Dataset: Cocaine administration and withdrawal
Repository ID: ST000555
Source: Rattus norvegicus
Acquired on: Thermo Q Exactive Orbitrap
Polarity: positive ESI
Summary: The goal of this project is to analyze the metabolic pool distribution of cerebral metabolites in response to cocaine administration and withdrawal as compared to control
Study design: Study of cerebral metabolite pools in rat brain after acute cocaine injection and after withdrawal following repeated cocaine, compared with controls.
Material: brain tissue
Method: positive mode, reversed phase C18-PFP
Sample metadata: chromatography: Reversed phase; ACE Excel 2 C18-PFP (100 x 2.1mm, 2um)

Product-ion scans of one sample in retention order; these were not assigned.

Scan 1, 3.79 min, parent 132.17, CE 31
{86.13, 100}

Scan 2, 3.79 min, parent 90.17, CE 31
{57.15, 2}
{58.41, 1}
{60.38, 5}
{61.41, 39}
{62.14, 65}
{72.03, 100}
{73.36, 2}

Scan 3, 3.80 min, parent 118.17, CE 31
{72.12, 100}

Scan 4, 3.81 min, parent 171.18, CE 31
{72.16, 12}
{89.10, 100}
{152.14, 2}
{153.15, 2}

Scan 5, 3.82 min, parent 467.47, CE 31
{177.13, 2}
{207.70, 2}
{221.26, 3}
{229.61, 9}
{243.02, 1}
{251.57, 6}
{252.18, 1}
{265.03, 2}
{273.53, 12}
{274.17, 1}
{295.49, 6}
{317.48, 6}
{318.18, 2}
{339.31, 2}
{353.45, 1}
{383.58, 1}
{397.12, 1}
{405.42, 2}
{406.45, 1}
{414.67, 4}
{415.29, 3}
{428.36, 2}
{436.86, 5}
{450.26, 100}
{458.66, 55}
{459.40, 2}

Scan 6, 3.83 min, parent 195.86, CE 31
{89.19, 2}
{133.10, 2}
{134.17, 2}
{135.12, 3}
{136.33, 1}
{137.11, 1}
{139.10, 1}
{149.21, 3}
{150.14, 7}
{151.04, 3}
{153.14, 1}
{154.09, 2}
{163.29, 16}
{164.00, 100}
{167.19, 3}
{168.06, 1}
{177.13, 10}
{178.07, 10}
{179.14, 3}
{181.82, 1}

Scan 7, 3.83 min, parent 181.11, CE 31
{122.92, 1}
{132.18, 3}
{133.15, 65}
{134.13, 100}
{135.13, 24}
{136.21, 1}
{148.95, 28}
{152.06, 1}
{160.98, 3}
{161.99, 4}
{163.08, 7}
{164.04, 1}

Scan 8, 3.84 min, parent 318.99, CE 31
{134.22, 1}
{135.10, 1}
{149.21, 2}
{150.15, 2}
{151.14, 2}
{167.21, 15}
{168.23, 4}
{188.25, 2}
{199.14, 2}
{219.07, 1}
{220.21, 2}
{221.18, 2}
{244.06, 2}
{246.31, 1}
{247.24, 1}
{259.25, 1}
{263.28, 2}
{271.33, 5}
{272.22, 40}
{273.28, 8}
{274.10, 1}
{275.05, 2}
{276.27, 1}
{286.07, 6}
{287.05, 3}
{288.06, 2}
{289.71, 1}
{290.34, 4}
{291.06, 2}
{291.91, 1}
{300.18, 100}
{301.23, 18}
{302.28, 2}
{303.53, 3}
{304.46, 1}
{310.84, 1}

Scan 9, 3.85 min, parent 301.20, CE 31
{133.11, 43}
{134.13, 100}
{135.16, 2}
{270.11, 2}
{271.20, 9}

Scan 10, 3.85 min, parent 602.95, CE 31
{272.26, 4}
{273.20, 6}
{301.01, 61}
{302.02, 100}
{303.08, 58}
{304.20, 12}
{329.10, 4}
{330.21, 5}
{331.01, 9}
{332.02, 4}
{433.42, 6}
{434.30, 8}
{435.33, 8}
{436.19, 9}
{451.16, 5}
{454.41, 7}
{456.21, 4}
{467.10, 6}
{539.19, 5}
{555.70, 6}
{556.87, 5}
{558.05, 6}
{559.36, 5}
{569.00, 7}
{572.24, 6}
{573.26, 10}
{574.35, 9}
{575.09, 6}
{580.75, 6}
{581.96, 4}
{583.45, 11}
{584.31, 21}
{585.42, 17}
{587.17, 4}
{590.27, 7}
{593.44, 9}

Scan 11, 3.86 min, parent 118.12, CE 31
{72.18, 100}

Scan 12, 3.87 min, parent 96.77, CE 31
{55.11, 15}
{67.13, 3}
{68.89, 59}
{77.91, 2}
{79.17, 100}
{80.23, 1}

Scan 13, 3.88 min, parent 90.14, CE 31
{54.58, 1}
{57.33, 3}
{58.18, 4}
{60.86, 16}
{61.94, 70}
{72.01, 100}
{73.11, 5}
{90.19, 2}

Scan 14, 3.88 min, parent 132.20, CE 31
{86.12, 100}

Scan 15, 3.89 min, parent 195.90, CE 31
{133.18, 1}
{149.07, 7}
{150.11, 57}
{151.07, 1}
{163.22, 26}
{163.99, 100}
{167.15, 1}
{177.06, 5}
{178.06, 4}
{179.07, 1}
{181.83, 2}

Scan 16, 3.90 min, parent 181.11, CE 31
{132.29, 4}
{133.17, 60}
{134.15, 100}
{135.12, 22}
{136.12, 2}
{148.99, 30}
{161.04, 2}
{162.03, 4}
{163.07, 7}
{164.13, 1}

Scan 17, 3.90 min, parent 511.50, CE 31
{177.15, 4}
{199.08, 2}
{207.65, 5}
{221.07, 7}
{229.08, 1}
{229.80, 11}
{243.04, 5}
{251.57, 14}
{252.19, 2}
{265.06, 4}
{272.62, 1}
{273.67, 21}
{283.24, 1}
{294.72, 1}
{295.52, 10}
{296.18, 1}
{300.11, 1}
{309.08, 3}
{317.49, 9}
{339.62, 4}
{353.08, 3}
{360.79, 2}
{361.53, 4}
{383.71, 2}
{397.33, 1}
{405.53, 2}
{427.41, 1}
{436.74, 2}
{449.44, 3}
{450.20, 3}
{458.81, 10}
{472.02, 3}
{480.83, 11}
{494.25, 100}
{495.40, 2}
{502.65, 12}

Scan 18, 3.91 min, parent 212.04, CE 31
{70.18, 4}
{95.10, 4}
{105.03, 5}
{109.06, 3}
{111.09, 4}
{133.16, 4}
{135.24, 4}
{139.06, 4}
{141.07, 5}
{147.22, 5}
{149.06, 38}
{150.10, 8}
{151.18, 7}
{152.28, 4}
{153.21, 4}
{154.09, 3}
{155.13, 7}
{165.04, 14}
{166.12, 30}
{167.11, 7}
{168.00, 5}
{169.07, 10}
{175.05, 9}
{176.08, 6}
{177.13, 17}
{179.10, 22}
{180.08, 8}
{181.06, 12}
{183.12, 18}
{184.18, 9}
{185.09, 6}
{192.55, 6}
{193.28, 100}
{194.09, 54}
{195.08, 41}
{196.18, 3}

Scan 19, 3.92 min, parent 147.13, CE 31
{58.05, 2}
{72.45, 1}
{81.99, 1}
{84.15, 3}
{85.12, 22}
{86.20, 59}
{87.14, 6}
{88.02, 4}
{90.09, 2}
{91.22, 3}
{98.27, 2}
{99.31, 4}
{100.21, 29}
{101.14, 22}
{102.03, 15}
{103.08, 6}
{104.10, 7}
{105.09, 8}
{111.11, 1}
{113.29, 2}
{114.05, 2}
{115.01, 27}
{116.02, 3}
{116.91, 2}
{118.08, 23}
{119.08, 25}
{128.07, 77}
{129.05, 100}
{130.20, 14}
{131.08, 1}
{132.79, 2}
{136.16, 1}

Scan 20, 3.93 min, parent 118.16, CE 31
{72.11, 100}

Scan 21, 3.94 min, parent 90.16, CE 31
{55.23, 1}
{57.28, 1}
{59.67, 2}
{61.28, 33}
{62.02, 61}
{62.63, 2}
{72.06, 100}
{73.27, 2}
{90.16, 2}

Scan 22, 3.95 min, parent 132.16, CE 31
{86.12, 100}

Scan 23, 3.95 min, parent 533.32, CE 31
{177.08, 6}
{199.19, 4}
{207.60, 6}
{221.09, 12}
{229.57, 13}
{243.01, 8}
{251.56, 20}
{265.17, 5}
{273.51, 17}
{274.24, 1}
{283.28, 2}
{295.47, 15}
{309.26, 4}
{317.01, 3}
{317.74, 8}
{338.73, 1}
{339.47, 3}
{353.08, 4}
{361.59, 2}
{383.58, 3}
{396.94, 3}
{405.57, 2}
{427.59, 4}
{449.51, 2}
{458.70, 3}
{471.59, 6}
{472.31, 3}
{480.72, 17}
{483.34, 2}
{484.14, 1}
{493.71, 3}
{494.66, 2}
{502.75, 19}
{515.59, 10}
{516.28, 100}
{524.52, 5}

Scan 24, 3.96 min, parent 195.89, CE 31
{89.13, 1}
{133.13, 2}
{134.10, 3}
{135.11, 2}
{136.15, 1}
{137.19, 1}
{148.24, 1}
{149.07, 2}
{150.16, 8}
{151.04, 3}
{154.06, 2}
{163.28, 25}
{163.97, 100}
{167.04, 2}
{168.20, 2}
{177.09, 8}
{178.06, 10}
{179.05, 2}
{181.55, 2}

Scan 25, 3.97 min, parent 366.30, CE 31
{229.19, 2}
{231.25, 1}
{246.29, 2}
{249.30, 1}
{264.23, 10}
{265.24, 2}
{292.26, 5}
{293.29, 6}
{294.29, 1}
{305.28, 5}
{306.35, 1}
{320.31, 100}
{321.30, 22}
{322.31, 8}
{323.35, 2}

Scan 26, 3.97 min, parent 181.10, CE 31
{123.14, 2}
{132.17, 3}
{133.16, 60}
{134.14, 100}
{135.12, 24}
{136.11, 2}
{149.03, 47}
{160.90, 2}
{162.01, 4}
{163.09, 10}
{164.16, 1}

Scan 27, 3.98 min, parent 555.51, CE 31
{177.11, 6}
{199.17, 5}
{207.54, 7}
{221.13, 13}
{229.10, 2}
{229.75, 13}
{243.16, 7}
{251.09, 4}
{251.76, 17}
{265.08, 6}
{273.55, 17}
{274.18, 3}
{287.11, 2}
{294.78, 2}
{295.49, 12}
{300.10, 2}
{309.10, 4}
{316.75, 2}
{317.72, 9}
{338.83, 2}
{339.59, 4}
{344.16, 2}
{352.90, 5}
{361.61, 4}
{383.59, 2}
{397.09, 2}
{405.41, 4}
{427.51, 2}
{449.69, 4}
{480.69, 3}
{493.74, 8}
{502.85, 15}
{516.23, 4}
{524.85, 20}
{538.25, 100}
{546.49, 2}

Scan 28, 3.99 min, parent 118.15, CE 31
{72.08, 100}

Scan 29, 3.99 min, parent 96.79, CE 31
{55.17, 64}
{67.18, 5}
{68.02, 4}
{69.13, 98}
{79.08, 100}
{97.15, 28}

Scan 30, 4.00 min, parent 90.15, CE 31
{58.22, 1}
{59.28, 1}
{61.22, 33}
{62.09, 69}
{72.05, 100}
{73.26, 2}
{74.34, 2}
{90.15, 3}

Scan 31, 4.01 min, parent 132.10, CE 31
{86.19, 100}

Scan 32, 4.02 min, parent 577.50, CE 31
{177.14, 9}
{199.07, 4}
{207.47, 6}
{208.15, 2}
{221.13, 15}
{229.57, 17}
{230.22, 2}
{239.24, 2}
{243.02, 6}
{251.57, 23}
{265.14, 6}
{273.50, 25}
{282.20, 2}
{294.34, 3}
{295.44, 17}
{308.94, 7}
{317.45, 7}
{339.35, 4}
{353.16, 5}
{361.48, 6}
{383.65, 3}
{397.30, 3}
{405.29, 4}
{441.09, 2}
{449.60, 3}
{471.52, 4}
{493.55, 3}
{502.79, 5}
{515.51, 4}
{516.16, 4}
{516.92, 2}
{524.84, 22}
{538.39, 3}
{546.26, 2}
{546.90, 23}
{560.34, 100}

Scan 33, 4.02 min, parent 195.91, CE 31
{134.11, 3}
{135.12, 2}
{137.16, 1}
{149.03, 1}
{150.11, 2}
{151.05, 2}
{154.21, 1}
{163.31, 13}
{164.00, 100}
{167.06, 2}
{177.08, 5}
{178.06, 5}
{179.05, 1}
{181.90, 1}

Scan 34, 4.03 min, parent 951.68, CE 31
{489.28, 3}
{537.99, 80}
{541.33, 8}
{578.28, 3}
{615.16, 3}
{628.05, 47}
{636.96, 100}
{669.37, 4}
{670.54, 7}
{684.40, 4}
{693.57, 43}
{725.37, 23}
{734.33, 9}
{739.44, 3}
{782.00, 9}
{790.92, 70}
{858.53, 8}
{867.40, 5}
{880.47, 14}
{881.30, 5}
{882.97, 4}
{890.04, 27}
{894.38, 4}
{895.28, 4}
{898.33, 30}
{906.94, 50}
{907.60, 21}
{912.22, 18}
{913.30, 6}
{920.59, 5}
{929.36, 6}
{930.00, 6}
{935.23, 4}
{937.88, 4}
{938.74, 10}
{939.74, 9}

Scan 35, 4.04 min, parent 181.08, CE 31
{132.31, 5}
{133.18, 58}
{134.12, 100}
{135.10, 20}
{148.96, 29}
{153.12, 1}
{160.97, 2}
{161.99, 4}
{163.05, 7}

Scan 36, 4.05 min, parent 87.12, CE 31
{55.06, 3}
{57.12, 2}
{59.21, 3}
{69.09, 100}

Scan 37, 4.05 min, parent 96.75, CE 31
{55.12, 36}
{67.25, 13}
{68.48, 20}
{69.17, 75}
{79.15, 100}

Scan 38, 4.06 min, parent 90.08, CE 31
{57.07, 5}
{58.13, 3}
{60.42, 4}
{61.34, 20}
{62.07, 63}
{71.05, 1}
{72.09, 100}
{73.15, 2}
{75.50, 1}
{90.19, 4}

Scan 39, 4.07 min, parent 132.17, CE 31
{86.11, 100}

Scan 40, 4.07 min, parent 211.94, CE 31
{70.14, 1}
{105.05, 2}
{119.18, 5}
{120.08, 2}
{123.13, 1}
{130.12, 1}
{141.11, 1}
{147.14, 2}
{149.05, 11}
{150.12, 2}
{151.14, 7}
{152.14, 1}
{155.09, 1}
{160.16, 3}
{161.16, 1}
{165.07, 4}
{166.07, 5}
{167.09, 2}
{167.96, 1}
{169.10, 2}
{175.13, 3}
{178.17, 1}
{179.04, 6}
{180.02, 2}
{181.04, 2}
{183.12, 5}
{184.14, 2}
{193.12, 25}
{194.30, 17}
{195.11, 100}
